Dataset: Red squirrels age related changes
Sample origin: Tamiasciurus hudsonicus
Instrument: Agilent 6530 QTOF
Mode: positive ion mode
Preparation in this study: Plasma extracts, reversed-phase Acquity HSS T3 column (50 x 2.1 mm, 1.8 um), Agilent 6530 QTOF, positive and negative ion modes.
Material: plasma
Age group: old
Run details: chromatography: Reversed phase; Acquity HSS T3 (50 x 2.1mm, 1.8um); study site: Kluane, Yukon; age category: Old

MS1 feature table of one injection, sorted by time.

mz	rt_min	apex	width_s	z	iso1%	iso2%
311.197	21.14	4.1e3	4	-	-	-
393.261	21.14	3.2e3	10	-	-	-
313.220	21.15	7.3e3	3	1	24	-
419.243	21.16	7.3e3	15	1	24	22
486.234	21.17	4.3e3	4	-	-	-
337.236	21.18	1.1e4	11	1	19	-
401.236	21.18	4.1e3	4	1	30	-
423.223	21.18	1.2e4	3	1	28	-
350.241	21.19	3.8e3	11	-	-	-
448.342	21.20	6.6e3	5	1	30	-
266.144	21.21	3.3e3	2	-	-	-
445.261	21.21	3.0e3	5	-	-	-
347.247	21.22	7.2e3	2	1	26	-
341.212	21.22	6.8e3	5	1	25	-
405.253	21.22	4.7e3	9	-	-	-
371.222	21.22	3.8e3	17	-	-	-
445.254	21.22	3.1e3	5	1	28	-
253.216	21.23	1.0e4	6	1	20	24
387.218	21.23	1.0e4	6	1	23	-
399.215	21.23	4.9e3	4	1	27	-
333.206	21.23	1.2e4	7	1	22	-
271.228	21.23	4.8e3	6	-	-	-
442.352	21.24	3.4e3	3	-	-	-
291.198	21.24	3.1e3	5	1	27	-
356.280	21.27	1.5e4	4	-	-	-
193.158	21.27	9.6e3	4	-	-	-
476.278	21.27	9.6e3	4	1	38	9
453.289	21.27	4.4e3	4	-	-	-
175.147	21.27	3.0e3	4	-	-	-
225.184	21.27	2.9e3	5	-	-	-
454.295	21.28	6.2e3	5	-	-	-
562.351	21.28	3.0e3	5	-	-	-
165.163	21.28	2.8e3	4	-	-	-
183.174	21.28	1.8e4	4	1	15	-
243.196	21.28	1.8e4	4	1	14	-
318.219	21.28	6.5e3	5	-	-	-
359.220	21.28	5.7e3	5	-	-	-
540.367	21.28	4.8e3	4	1	33	-
380.278	21.28	3.9e3	5	-	-	-
161.588	21.28	3.5e3	4	-	-	-
317.212	21.29	1.6e4	5	-	-	-
281.243	21.29	8.3e3	3	-	-	-
299.257	21.29	3.2e3	3	-	-	-
283.231	21.29	2.9e3	3	-	-	-
287.234	21.30	4.4e3	5	-	-	-
355.226	21.30	2.9e3	4	-	-	-
269.211	21.31	1.0e4	4	1	16	-
289.251	21.32	6.2e3	5	-	-	-
271.234	21.32	3.8e3	6	1	26	-
389.232	21.33	3.3e3	11	-	-	-
279.201	21.33	2.8e3	3	-	-	-
402.357	21.33	5.3e3	4	1	31	-
671.458	21.33	3.4e3	3	1	48	-
363.221	21.33	3.0e3	3	-	-	-
182.096	21.33	2.9e3	7	-	-	-
371.321	21.34	4.9e3	4	-	-	-
370.297	21.34	3.4e3	5	-	-	-
351.245	21.35	3.4e3	3	-	-	-
353.234	21.36	5.4e3	5	-	-	-
413.267	21.36	3.9e3	4	1	30	-
635.417	21.38	8.9e3	4	1	37	11
427.283	21.38	6.2e3	4	1	34	-
383.222	21.38	6.0e3	5	-	-	-
372.346	21.38	4.7e3	3	-	-	-
403.219	21.38	3.6e3	3	1	31	-
361.236	21.38	3.1e3	8	-	-	-
289.180	21.38	1.1e4	8	1	22	-
249.184	21.39	4.3e3	4	-	-	-
385.237	21.40	1.3e4	4	1	23	-
365.231	21.41	1.7e4	8	1	25	-
492.310	21.41	3.3e3	5	-	-	-
345.239	21.41	3.1e3	3	-	-	-
538.349	21.43	5.2e3	5	1	32	-
140.961	21.43	3.0e3	11	-	-	-
315.228	21.44	4.6e3	4	-	-	-
129.981	21.44	3.0e3	155	-	-	-
293.210	21.45	1.8e4	4	-	-	-
253.216	21.45	4.4e3	4	-	-	-
560.338	21.45	3.4e3	6	-	-	-
305.235	21.45	2.8e3	10	-	-	-
255.232	21.46	1.3e4	4	1	18	-
321.239	21.46	5.9e3	7	1	20	-
391.220	21.46	5.9e3	3	-	-	-
237.220	21.46	3.3e3	5	-	-	-
370.294	21.46	2.9e3	3	-	-	-
247.227	21.47	9.9e3	3	1	14	-
297.242	21.47	7.8e3	5	1	20	-
480.310	21.47	6.3e3	4	1	31	-
357.257	21.47	3.3e3	6	-	-	-
635.417	21.48	1.3e4	4	1	42	12
673.365	21.48	2.8e3	3	1	50	-
343.133	21.49	7.5e3	4	-	-	-
172.115	21.50	4.4e3	4	-	-	-
358.292	21.51	3.0e3	6	-	-	-
225.183	21.52	3.7e3	3	-	-	-
371.222	21.53	9.3e3	6	1	22	-
364.248	21.54	3.2e3	3	-	-	-
182.096	21.55	1.1e4	5	-	-	-
777.405	21.55	5.2e3	7	-	-	-
419.241	21.55	3.9e3	5	-	-	-
633.412	21.55	3.9e3	5	1	44	-
398.360	21.55	3.0e3	5	-	-	-
299.201	21.56	1.2e4	4	-	-	-
370.296	21.56	6.6e3	6	-	-	-
561.379	21.56	3.7e3	7	1	39	-
655.396	21.56	2.9e3	4	1	51	-
663.422	21.57	1.2e4	4	1	44	23
187.132	21.57	7.4e3	4	-	-	-
357.265	21.57	4.9e3	3	-	-	-
253.214	21.57	4.8e3	4	-	-	-
411.212	21.57	3.3e3	6	-	-	-
183.102	21.57	3.2e3	6	-	-	-
309.242	21.58	1.1e4	7	1	23	-
291.243	21.58	8.4e3	3	-	-	-
344.278	21.58	8.0e3	8	-	-	-
227.167	21.58	5.8e3	4	1	17	-
155.110	21.58	4.5e3	5	-	-	-
241.183	21.58	4.4e3	3	-	-	-
202.609	21.58	4.3e3	5	-	-	-
409.194	21.58	4.0e3	5	1	37	-
372.310	21.58	3.8e3	8	-	-	-
182.598	21.58	3.3e3	4	-	-	-
356.279	21.58	4.4e3	6	-	-	-
417.259	21.58	3.3e3	10	-	-	-
321.234	21.59	6.4e3	4	-	-	-
375.250	21.59	4.9e3	15	-	-	-
433.329	21.59	3.6e3	3	-	-	-
187.604	21.60	6.7e3	4	-	-	-
611.428	21.60	6.6e3	3	1	41	-
333.179	21.60	5.7e3	6	-	-	-
361.238	21.60	5.6e3	7	-	-	-
455.311	21.60	4.7e3	4	1	30	-
331.229	21.61	3.8e3	7	-	-	-
303.232	21.63	3.8e3	8	-	-	-
405.261	21.63	1.2e4	8	1	25	-
287.236	21.64	1.2e4	4	1	24	-
303.230	21.64	3.7e3	5	-	-	-
368.352	21.64	3.6e3	3	-	-	-
142.980	21.64	2.8e3	17	-	-	-
490.291	21.65	1.7e4	3	1	30	10
253.632	21.65	8.9e3	4	2	28	-
304.237	21.65	4.2e3	4	-	-	-
307.234	21.65	3.7e3	2	-	-	-
263.198	21.65	3.6e3	4	-	-	-
440.316	21.66	6.0e3	4	-	-	-
503.329	21.66	3.0e3	4	1	39	-
443.260	21.67	6.9e3	8	1	26	-
383.226	21.67	4.7e3	4	1	23	-
877.456	21.68	6.4e3	3	1	51	22
643.423	21.68	4.4e3	5	1	41	-
329.246	21.68	1.0e4	5	-	-	-
289.250	21.68	6.2e3	4	-	-	-
341.210	21.69	1.6e4	7	1	25	-
374.240	21.69	7.9e3	3	-	-	-
285.223	21.69	7.5e3	7	1	23	-
187.604	21.69	5.6e3	3	-	-	-
255.231	21.69	4.3e3	3	-	-	-
340.283	21.69	3.4e3	4	-	-	-
667.453	21.69	3.1e3	3	-	-	-
325.218	21.70	1.9e4	3	1	22	-
397.238	21.70	1.1e4	4	1	30	-
611.428	21.70	6.9e3	2	1	40	-
278.219	21.70	4.1e3	5	-	-	-
271.239	21.70	3.9e3	4	-	-	-
393.259	21.70	3.1e3	15	-	-	-
455.288	21.70	3.0e3	3	-	-	-
339.186	21.70	2.9e3	4	1	31	-
518.325	21.71	1.9e4	4	1	29	-
336.228	21.71	1.3e4	4	-	-	-
337.239	21.71	4.4e3	7	1	28	-
313.233	21.71	3.5e3	3	-	-	-
399.244	21.71	3.4e3	4	-	-	-
392.279	21.71	3.2e3	5	-	-	-
293.211	21.72	1.5e4	10	-	-	-
402.299	21.72	6.0e3	4	-	-	-
540.309	21.72	5.4e3	3	1	35	-
396.327	21.72	3.8e3	3	-	-	-
281.226	21.72	3.6e3	3	-	-	-
278.640	21.72	3.5e3	4	-	-	-
516.308	21.73	6.4e3	6	1	36	-
313.179	21.73	5.0e3	2	-	-	-
232.170	21.73	1.8e4	4	1	24	-
266.640	21.73	3.6e3	6	-	-	-
337.240	21.74	3.3e3	3	-	-	-
431.289	21.74	3.1e3	3	-	-	-
101.965	21.74	3.0e3	39	-	-	-
389.304	21.75	1.2e4	3	1	31	-
371.292	21.75	1.1e4	4	-	-	-
145.955	21.75	8.2e3	41	1	12	-
99.969	21.75	7.4e3	41	-	-	-
239.165	21.75	6.2e3	5	-	-	-
372.300	21.76	3.9e3	3	-	-	-
261.150	21.76	3.6e3	3	-	-	-
140.961	21.76	3.5e3	19	-	-	-
140.994	21.77	6.7e3	39	-	-	-
116.986	21.77	6.6e3	155	-	-	-
423.330	21.77	3.4e3	2	-	-	-
249.183	21.77	3.4e3	5	-	-	-
351.249	21.78	8.2e3	14	-	-	-
282.278	21.78	4.9e3	8	-	-	-
385.241	21.78	3.0e3	5	-	-	-
377.253	21.78	3.0e3	2	-	-	-
397.239	21.78	2.9e3	7	-	-	-
184.986	21.79	1.8e4	55	-	-	-
111.117	21.79	1.8e4	3	1	11	-
287.226	21.79	1.1e4	5	1	17	-
186.981	21.79	7.6e3	43	1	14	-
427.286	21.79	5.0e3	3	-	-	-
332.278	21.79	3.5e3	2	-	-	-
595.415	21.79	2.8e3	2	-	-	-
655.384	21.81	1.8e4	3	1	42	14
415.283	21.81	1.7e4	4	1	29	-
489.340	21.81	1.5e4	3	-	-	-
315.231	21.81	5.7e3	4	-	-	-
484.383	21.81	4.9e3	3	-	-	-
633.402	21.81	4.5e3	4	1	48	-
490.337	21.81	4.3e3	4	-	-	-
255.227	21.81	2.9e3	6	-	-	-
393.264	21.82	2.9e3	5	-	-	-
253.214	21.82	2.9e3	12	-	-	-
327.230	21.83	5.0e3	5	-	-	-
285.225	21.83	3.6e3	4	-	-	-
410.326	21.83	3.4e3	4	-	-	-
369.380	21.83	3.2e3	5	-	-	-
430.387	21.83	3.0e3	3	-	-	-
402.238	21.83	5.8e3	4	-	-	-
394.325	21.83	4.6e3	3	-	-	-
375.254	21.83	4.0e3	4	-	-	-
140.583	21.83	3.6e3	4	-	-	-
361.237	21.84	1.6e4	3	-	-	-
239.133	21.84	1.6e4	3	-	-	-
327.152	21.84	1.1e4	3	1	26	-
533.365	21.84	1.1e4	3	1	34	-
296.131	21.84	9.3e3	3	1	25	-
285.138	21.84	7.8e3	3	-	-	-
298.135	21.84	7.7e3	3	-	-	-
542.319	21.84	6.8e3	5	1	38	-
367.230	21.84	4.3e3	5	-	-	-
506.322	21.84	3.8e3	4	-	-	-
528.408	21.84	3.8e3	3	-	-	-
300.127	21.84	3.6e3	3	-	-	-
395.237	21.84	3.5e3	3	-	-	-
318.148	21.84	2.9e3	3	-	-	-
271.160	21.84	2.8e3	3	-	-	-
325.237	21.85	1.9e4	4	1	21	-
307.228	21.85	1.8e4	4	1	24	-
394.209	21.85	9.2e3	4	-	-	-
333.236	21.85	5.3e3	8	1	25	-
407.184	21.85	3.8e3	3	-	-	-
370.296	21.85	3.7e3	3	-	-	-
513.355	21.86	1.8e4	3	1	35	-
717.398	21.86	1.3e4	4	1	45	-
709.418	21.86	4.0e3	3	-	-	-
723.409	21.86	3.7e3	3	-	-	-
400.376	21.86	3.6e3	4	-	-	-
690.929	21.86	2.8e3	2	2	99	-
278.640	21.87	1.6e4	3	-	-	-
747.420	21.87	3.7e3	4	-	-	-
617.854	21.87	3.5e3	2	-	-	-
735.371	21.87	3.0e3	4	1	69	-
572.435	21.87	2.9e3	3	-	-	-
712.414	21.87	2.8e3	3	-	-	-
337.229	21.88	1.2e4	3	-	-	-
577.391	21.88	8.5e3	3	-	-	-
504.308	21.88	7.9e3	2	1	37	-
453.299	21.88	4.8e3	4	-	-	-
281.247	21.88	1.5e4	5	1	23	-
639.451	21.88	3.8e3	6	-	-	-
910.488	21.91	3.6e3	3	1	50	-
478.355	21.91	3.3e3	2	-	-	-
764.441	21.91	2.8e3	5	1	63	-
209.145	21.92	1.7e4	2	2	23	-
361.266	21.92	1.6e4	2	-	-	-
813.357	21.92	1.6e4	3	1	44	52
476.211	21.92	1.5e4	2	1	26	-
466.379	21.92	1.4e4	2	-	-	-
289.244	21.92	1.1e4	3	-	-	-
121.106	21.92	1.1e4	2	-	-	-
776.416	21.92	8.9e3	2	1	63	26
811.359	21.92	8.7e3	3	1	48	-
398.746	21.92	8.2e3	2	-	-	-
596.318	21.92	7.7e3	2	2	63	-
424.326	21.92	6.8e3	4	-	-	-
823.385	21.92	6.3e3	3	1	50	28
817.365	21.92	5.6e3	3	1	46	-
644.879	21.92	5.3e3	2	1	45	-
717.435	21.92	5.2e3	2	1	52	-
435.189	21.92	5.1e3	3	-	-	-
916.502	21.92	4.6e3	4	1	51	31
410.314	21.92	4.5e3	2	-	-	-
237.210	21.92	4.5e3	2	-	-	-
229.658	21.92	4.3e3	2	-	-	-
665.476	21.92	3.9e3	2	1	42	-
898.537	21.92	3.5e3	13	-	-	-
433.188	21.92	3.3e3	2	-	-	-
597.817	21.92	3.1e3	2	2	70	-
641.437	21.93	1.0e4	2	1	42	-
474.208	21.93	7.0e3	2	-	-	-
731.424	21.93	3.4e3	4	1	55	-
159.057	21.93	2.9e3	2	-	-	-
704.459	21.93	2.9e3	4	-	-	-
455.315	21.93	2.8e3	4	-	-	-
709.466	21.94	3.1e3	4	-	-	-
266.640	21.95	1.0e4	3	-	-	-
343.225	21.95	7.0e3	4	-	-	-
337.231	21.95	6.9e3	3	-	-	-
831.505	21.95	4.6e3	4	1	40	-
351.252	21.96	7.6e3	4	1	30	-
293.213	21.96	6.3e3	3	-	-	-
454.385	21.96	5.7e3	3	-	-	-
830.508	21.96	4.6e3	4	-	-	-
406.293	21.96	3.8e3	3	-	-	-
323.248	21.96	3.2e3	2	-	-	-
329.243	21.97	1.5e4	5	1	22	-
453.299	21.97	9.8e3	3	1	44	28
167.013	21.97	5.4e3	11	-	-	-
503.333	21.97	5.3e3	5	-	-	-
371.224	21.97	5.1e3	4	-	-	-
126.984	21.97	4.7e3	8	-	-	-
142.988	21.97	3.4e3	12	-	-	-
141.959	21.98	1.6e4	11	-	-	-
375.251	21.98	9.2e3	7	-	-	-
305.245	21.98	8.2e3	11	-	-	-
416.370	21.98	5.0e3	4	-	-	-
597.340	21.98	4.9e3	3	1	45	-
158.998	21.98	4.7e3	11	-	-	-
465.299	21.98	4.2e3	4	-	-	-
277.214	21.98	4.2e3	5	-	-	-
271.240	21.98	3.1e3	3	-	-	-
279.232	21.98	1.4e4	6	-	-	-
659.403	21.98	8.8e3	6	1	50	-
317.212	21.98	6.3e3	6	1	24	-
335.220	21.98	3.2e3	5	-	-	-
861.467	21.99	1.9e4	3	-	-	-
441.372	21.99	1.1e4	3	1	36	-
415.356	21.99	9.5e3	3	-	-	-
423.361	21.99	5.4e3	3	-	-	-
821.471	21.99	4.1e3	4	1	63	-
442.229	21.99	3.9e3	3	-	-	-
863.483	21.99	3.8e3	3	-	-	-
219.174	22.00	9.5e3	5	-	-	-
589.861	22.00	5.3e3	2	-	-	-
868.529	22.00	3.7e3	12	1	67	-
427.764	22.00	3.3e3	3	-	-	-
289.249	22.00	3.1e3	3	-	-	-
886.512	22.00	3.0e3	3	-	-	-
288.635	22.01	1.8e4	4	2	35	-
287.634	22.01	9.2e3	4	2	34	-
289.633	22.01	8.9e3	4	-	-	-
548.305	22.01	7.2e3	4	2	51	-
798.975	22.01	6.3e3	2	2	91	-
801.986	22.01	5.6e3	2	-	-	-
600.285	22.01	5.4e3	3	-	-	-
270.279	22.01	5.1e3	3	-	-	-
558.299	22.01	4.2e3	3	-	-	-
163.147	22.01	3.4e3	4	-	-	-
605.292	22.01	3.0e3	3	-	-	-
610.308	22.01	3.0e3	2	-	-	-
573.312	22.01	2.9e3	3	-	-	-
271.660	22.01	2.9e3	3	-	-	-
884.526	22.01	2.8e3	17	-	-	-
547.800	22.01	2.8e3	2	-	-	-
487.323	22.02	4.8e3	5	1	44	-
184.073	22.02	4.4e3	4	-	-	-
287.134	22.02	3.5e3	4	-	-	-
882.512	22.02	3.5e3	14	-	-	-
559.301	22.02	3.2e3	2	-	-	-
357.208	22.02	2.9e3	4	-	-	-
327.233	22.03	7.4e3	5	-	-	-
551.312	22.03	6.9e3	4	2	48	-
588.850	22.03	8.3e3	3	2	76	-
590.330	22.03	4.7e3	4	1	46	-
509.333	22.03	4.3e3	5	-	-	-
860.523	22.03	4.3e3	9	-	-	-
300.633	22.03	4.2e3	4	2	50	-
373.402	22.03	3.7e3	4	-	-	-
568.337	22.04	1.7e4	3	1	33	-
287.236	22.04	1.7e4	4	1	22	-
260.639	22.04	1.5e4	4	2	29	-
382.272	22.04	1.4e4	5	-	-	-
600.851	22.04	6.0e3	3	1	31	-
743.433	22.04	6.0e3	4	1	53	-
570.345	22.04	5.5e3	2	-	-	-
569.845	22.04	4.8e3	3	1	34	-
959.613	22.04	4.4e3	3	1	66	-
531.344	22.04	3.8e3	5	-	-	-
501.294	22.04	3.8e3	5	-	-	-
258.624	22.04	3.0e3	4	-	-	-
884.517	22.04	2.8e3	7	-	-	-
657.370	22.05	1.7e4	4	1	45	-
475.375	22.05	7.7e3	2	-	-	-
703.388	22.05	7.4e3	4	1	60	-
583.397	22.05	6.7e3	4	1	50	-
663.387	22.05	6.6e3	4	-	-	-
636.446	22.05	6.0e3	3	1	59	-
721.352	22.05	5.8e3	3	-	-	-
664.446	22.05	4.1e3	4	-	-	-
649.386	22.05	3.4e3	2	2	76	-
458.365	22.05	3.3e3	2	-	-	-
481.329	22.05	3.1e3	4	-	-	-
